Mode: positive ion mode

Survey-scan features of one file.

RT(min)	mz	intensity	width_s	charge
17.72	649.649	1.2e2	4	-
17.72	581.579	1.1e2	4	-
17.72	690.696	1.1e2	6	-
17.72	675.644	9.9e1	5	-
17.73	622.627	2.0e2	7	-
17.73	674.667	1.5e2	6	-
17.73	617.578	1.1e2	10	-
17.73	643.586	9.9e1	7	-
17.74	564.560	1.7e2	8	-
17.74	566.569	1.7e2	7	-
17.74	624.645	1.4e2	10	-
17.74	538.538	1.4e2	9	-
17.74	550.533	1.3e2	9	-
17.74	677.678	1.1e2	4	-
17.74	686.656	1.1e2	5	-
17.74	565.555	9.9e1	7	-
17.75	592.588	2.0e2	8	-
17.75	632.616	1.8e2	8	-
17.75	596.616	1.6e2	5	-
17.75	662.665	1.6e2	7	-
17.75	576.550	1.5e2	5	-
17.75	607.606	1.4e2	5	-
17.75	602.564	1.3e2	4	-
17.75	633.612	1.3e2	16	-
17.75	554.568	1.2e2	6	-
17.75	680.691	1.0e2	5	-
17.76	590.574	1.6e2	14	-
17.76	838.846	1.5e2	3	-
17.76	562.538	1.2e2	6	-
17.76	645.612	1.2e2	8	-
17.76	536.522	1.1e2	8	-
17.77	660.653	1.6e2	13	-
17.77	616.578	1.4e2	7	-
17.77	700.679	1.0e2	3	-
17.77	686.670	1.0e2	5	-
17.78	688.673	1.3e2	9	-
17.78	595.604	1.3e2	4	-
17.78	634.637	2.0e2	10	-
17.78	578.572	1.9e2	8	-
17.78	552.551	1.6e2	5	-
17.78	631.607	1.2e2	5	-
17.78	574.535	1.1e2	4	-
17.78	603.560	1.0e2	3	-
17.79	664.674	1.3e2	5	-
17.79	526.533	1.0e2	8	-
17.81	494.820	3.8e2	2	-
17.81	144.987	3.8e2	5	-
17.81	103.962	1.1e2	4	-
17.82	149.957	6.3e2	2	-
17.82	303.887	3.8e2	3	-
17.82	153.956	3.5e2	2	-
17.82	102.511	2.2e2	2	-
17.82	105.966	1.4e2	3	-
17.82	103.511	1.1e2	2	-
17.83	143.966	3.6e2	3	-
17.83	186.965	3.6e2	4	-
17.83	128.957	2.9e2	13	-
17.83	408.797	1.0e2	4	-
17.86	111.984	1.5e2	4	-
17.88	110.020	3.5e2	14	-
17.88	241.892	2.1e2	8	-
17.89	172.965	2.9e2	3	-
17.90	158.966	5.2e2	15	-
17.90	131.936	2.7e2	3	-
17.92	275.894	1.5e2	3	-
17.93	258.892	2.8e2	12	-
17.93	408.790	1.2e2	5	-
17.94	141.961	9.0e2	28	1
17.94	246.871	1.9e2	4	-
17.94	287.896	1.8e2	12	-
17.94	130.971	3.0e2	19	-
17.95	147.973	1.0e2	4	-
17.97	154.995	2.6e2	17	-
17.97	234.953	1.6e2	7	-
18.00	193.928	1.3e2	15	-
18.04	113.964	8.2e2	25	-
18.05	246.873	1.4e2	10	-
18.07	159.975	9.9e1	18	-
18.31	158.971	1.5e2	4	-
19.02	141.962	1.6e2	4	-
